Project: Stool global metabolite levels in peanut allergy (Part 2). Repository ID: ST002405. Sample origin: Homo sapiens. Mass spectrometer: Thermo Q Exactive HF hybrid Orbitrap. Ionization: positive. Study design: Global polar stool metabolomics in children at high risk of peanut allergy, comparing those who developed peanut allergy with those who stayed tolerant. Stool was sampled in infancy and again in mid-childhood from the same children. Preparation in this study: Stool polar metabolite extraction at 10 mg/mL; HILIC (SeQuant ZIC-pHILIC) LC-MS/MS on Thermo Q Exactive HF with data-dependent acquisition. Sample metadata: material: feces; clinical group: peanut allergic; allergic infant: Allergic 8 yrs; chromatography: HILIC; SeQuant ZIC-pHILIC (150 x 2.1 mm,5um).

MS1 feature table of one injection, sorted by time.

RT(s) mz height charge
628 268.080 1.3e5 -
630 332.094 3.7e5 1
630 292.101 2.1e5 -
630 274.093 1.9e5 -
630 192.123 1.5e5 -
630 268.083 1.3e5 -
630 190.119 1.1e5 -
630 215.104 1.0e5 -
631 332.097 4.0e5 1
631 142.074 2.9e5 -
631 210.098 2.5e5 -
631 274.091 2.3e5 -
631 234.133 2.3e5 -
631 311.115 2.3e5 1
631 290.136 2.0e5 -
631 287.122 1.9e5 -
631 88.076 1.5e5 -
631 144.066 1.4e5 -
631 304.152 1.2e5 -
632 320.144 1.7e5 -
632 225.117 1.5e5 -
632 304.149 1.4e5 -
632 379.169 1.1e5 -
632 248.125 1.1e5 -
632 202.108 1.1e5 -
632 199.070 1.1e5 -
632 176.128 1.0e5 -
632 220.081 9.8e4 -
633 242.101 1.1e5 -
633 296.136 9.9e4 -
635 220.119 2.7e5 -
635 303.204 2.5e5 -
635 210.097 2.1e5 -
635 290.133 2.0e5 -
635 193.083 1.5e5 -
635 231.146 1.2e5 -
635 177.598 1.2e5 -
635 346.199 1.0e5 -
636 220.083 1.0e5 -
637 495.299 6.8e5 -
637 305.135 5.8e5 -
637 178.071 3.9e5 -
637 239.140 3.5e5 1
637 271.102 3.5e5 -
637 139.018 3.0e5 -
637 438.241 2.0e5 -
637 72.082 1.9e5 -
637 123.041 1.8e5 -
637 182.082 1.7e5 -
637 186.077 1.1e5 -
637 333.215 1.1e5 -
637 234.065 1.0e5 -
639 174.088 5.4e5 -
639 178.108 4.1e5 -
639 238.093 3.9e5 -
639 239.138 2.8e5 1
639 205.069 2.4e5 -
639 234.096 2.3e5 -
639 303.201 2.0e5 -
639 152.129 1.4e5 -
639 320.147 1.3e5 -
639 241.130 1.3e5 -
639 220.130 1.1e5 -
640 277.138 3.2e5 1
640 86.061 1.4e5 -
642 231.098 6.6e5 -
642 173.093 6.5e5 -
642 240.087 5.8e5 1
642 259.130 2.9e5 -
642 146.981 2.1e5 -
642 333.211 1.1e5 -
642 235.079 1.1e5 -
642 191.103 1.0e5 -
643 144.983 6.7e5 -
643 205.119 5.8e5 -
643 202.069 5.2e5 -
643 277.140 4.3e5 -
643 270.180 3.6e5 -
643 234.098 3.2e5 -
643 202.108 2.4e5 -
643 305.083 2.2e5 -
643 166.087 1.7e5 -
643 187.108 1.3e5 -
643 228.099 1.2e5 -
643 163.061 1.1e5 -
643 310.151 1.0e5 -
645 234.077 6.3e5 1
645 270.182 3.1e5 -
645 304.099 2.8e5 1
645 259.128 2.5e5 -
645 321.128 2.3e5 -
645 263.073 1.3e5 -
645 241.129 1.2e5 -
645 309.128 9.8e4 -
647 244.080 6.3e5 1
647 120.089 3.6e5 -
647 304.102 3.6e5 1
647 253.117 3.4e5 -
647 321.131 2.6e5 -
647 360.222 2.1e5 -
647 85.029 1.9e5 -
647 105.043 1.7e5 -
647 263.075 1.6e5 -
647 310.148 1.5e5 -
647 145.050 1.5e5 -
647 240.099 1.4e5 -
647 406.130 1.4e5 -
647 230.063 1.2e5 -
647 280.141 1.0e5 -
648 253.119 4.9e5 -
648 273.107 3.2e5 1
648 305.086 2.4e5 -
648 202.070 1.9e5 -
648 348.142 1.7e5 -
648 496.303 1.7e5 -
648 406.134 1.2e5 -
648 97.029 1.1e5 -
648 343.109 1.1e5 -
648 308.123 1.0e5 -
648 253.081 9.9e4 -
650 244.078 3.7e5 -
650 493.284 2.3e5 -
650 161.092 1.9e5 -
650 251.131 1.8e5 1
650 360.226 1.5e5 -
650 240.097 1.3e5 -
650 365.108 1.0e5 -
650 175.072 9.8e4 -
651 300.342 3.8e5 -
651 156.111 3.3e5 -
651 282.096 1.7e5 -
651 234.098 1.4e5 -
651 90.092 1.4e5 -
651 308.120 1.1e5 -
651 387.136 1.1e5 -
651 127.040 1.0e5 -
651 287.141 1.0e5 -
652 273.109 4.5e5 -
652 123.041 2.6e5 -
652 211.071 2.5e5 -
652 375.222 2.1e5 -
652 300.127 2.0e5 -
652 202.072 1.6e5 -
652 186.077 1.6e5 -
652 383.118 1.6e5 -
652 102.037 1.5e5 -
652 266.122 1.5e5 -
652 230.065 1.5e5 -
652 172.061 1.4e5 -
652 266.068 1.3e5 -
652 220.094 1.2e5 -
652 205.090 1.1e5 -
652 259.093 1.1e5 -
652 144.066 1.0e5 -
652 343.113 1.0e5 -
652 386.144 9.9e4 -
654 144.983 4.6e5 -
654 272.125 4.6e5 -
654 119.754 2.8e5 -
654 282.099 1.9e5 -
654 84.045 1.5e5 -
654 264.106 1.4e5 -
654 107.066 1.4e5 -
654 348.146 1.3e5 -
654 332.144 1.1e5 -
654 133.106 1.0e5 -
655 121.063 5.6e5 -
655 208.082 4.2e5 -
655 247.186 2.9e5 -
655 171.113 2.8e5 -
655 280.086 2.3e5 -
655 140.035 2.0e5 -
655 169.098 1.9e5 -
655 300.130 1.9e5 -
655 200.067 1.8e5 -
655 156.099 1.7e5 -
655 181.090 1.5e5 -
655 97.029 1.3e5 -
655 384.148 1.2e5 -
655 232.119 1.2e5 -
655 219.135 1.2e5 -
655 142.048 1.1e5 -
655 234.118 1.1e5 -
655 181.029 1.0e5 -
655 98.061 9.9e4 -
657 214.092 2.6e5 -
657 187.070 2.4e5 -
657 276.120 2.4e5 -
657 361.210 2.1e5 -
657 120.082 1.8e5 -
657 199.102 1.7e5 -
657 387.140 1.6e5 -
657 211.072 1.6e5 -
657 148.097 1.5e5 -
657 93.045 1.5e5 -
657 133.069 1.3e5 -
657 299.159 1.3e5 -
657 223.107 1.2e5 -
657 124.073 1.1e5 -
657 119.778 1.1e5 -
